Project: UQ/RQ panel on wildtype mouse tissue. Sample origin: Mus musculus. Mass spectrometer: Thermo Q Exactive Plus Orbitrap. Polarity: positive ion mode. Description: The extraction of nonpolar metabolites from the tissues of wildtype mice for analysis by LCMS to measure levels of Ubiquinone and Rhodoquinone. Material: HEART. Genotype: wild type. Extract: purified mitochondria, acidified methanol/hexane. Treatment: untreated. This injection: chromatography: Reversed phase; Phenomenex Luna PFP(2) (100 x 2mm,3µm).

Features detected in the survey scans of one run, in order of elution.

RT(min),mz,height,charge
8.16,816.642,1.4e4,-
8.17,759.583,1.6e4,-
8.17,789.610,1.4e4,-
8.17,789.625,1.4e4,-
8.17,774.588,1.5e4,-
8.17,909.689,1.4e4,1
8.18,811.566,1.6e4,-
8.18,705.525,1.4e4,-
8.18,790.587,1.7e4,-
8.18,762.568,1.6e4,-
8.18,787.608,2.2e4,-
8.18,751.533,2.2e4,-
8.18,814.642,1.6e4,-
8.18,635.464,3.2e4,-
8.18,792.579,2.1e4,-
8.18,605.417,1.8e4,-
8.19,710.514,1.4e4,-
8.19,730.563,2.6e4,-
8.19,673.535,1.9e4,-
8.20,893.704,2.7e4,-
8.20,920.707,1.8e4,-
8.20,797.525,1.7e4,-
8.20,907.640,1.6e4,-
8.20,835.575,2.4e4,-
8.20,661.504,2.3e4,-
8.20,780.549,2.0e4,-
8.20,814.654,1.9e4,1
8.20,643.369,1.9e4,-
8.20,880.621,1.9e4,-
8.20,922.731,1.8e4,-
8.20,782.559,1.6e4,-
8.20,885.702,1.5e4,1
8.20,659.508,1.5e4,-
8.20,733.551,1.5e4,1
8.20,789.610,1.5e4,-
8.20,647.459,1.4e4,-
8.20,731.495,2.0e4,-
8.20,700.558,1.9e4,-
8.20,819.598,1.6e4,-
8.20,896.736,1.5e4,-
8.20,705.516,1.4e4,-
8.21,777.589,1.4e4,-
8.21,659.513,1.6e4,-
8.21,619.431,1.4e4,-
8.22,629.503,1.8e4,-
8.22,624.606,1.6e4,-
8.22,686.531,2.6e4,-
8.22,774.586,1.9e4,-
8.22,617.469,1.6e4,-
8.22,922.725,1.4e4,-
8.22,840.562,1.4e4,-
8.22,705.512,1.6e4,-
8.22,832.649,1.9e4,-
8.22,649.442,1.7e4,-
8.22,775.580,1.6e4,-
8.23,816.646,1.5e4,-
8.24,751.526,2.0e4,-
8.24,639.616,1.9e4,-
8.24,702.535,2.8e4,-
8.24,733.556,1.7e4,-
8.24,818.611,1.6e4,-
8.24,774.445,2.4e4,1
8.24,922.736,2.0e4,-
8.24,633.648,2.0e4,-
8.24,689.528,2.0e4,-
8.24,863.617,1.8e4,-
8.24,643.363,1.5e4,-
8.24,669.429,3.0e4,-
8.24,897.733,2.7e4,-
8.24,907.647,2.2e4,1
8.24,920.715,1.9e4,-
8.24,967.652,1.7e4,-
8.24,909.693,1.7e4,-
8.24,867.688,1.6e4,-
8.24,885.700,1.5e4,-
8.24,898.765,1.5e4,-
8.24,861.497,1.5e4,-
8.24,902.689,1.5e4,-
8.24,871.725,1.5e4,-
8.24,864.631,1.5e4,-
8.25,767.533,2.1e4,-
8.25,761.590,1.9e4,-
8.25,780.557,1.7e4,-
8.25,797.531,1.7e4,-
8.25,782.565,1.6e4,-
8.25,731.502,1.9e4,-
8.25,776.579,2.1e4,1
8.25,649.439,1.9e4,-
8.25,767.539,1.8e4,-
8.26,686.542,2.6e4,-
8.26,750.523,2.5e4,-
8.26,793.590,1.8e4,-
8.26,677.483,1.7e4,-
8.26,840.545,1.5e4,-
8.26,753.514,2.7e4,-
8.26,694.626,1.6e4,-
8.26,820.613,1.6e4,-
8.26,923.759,1.6e4,-
8.26,648.473,1.5e4,2
8.26,809.583,1.4e4,-
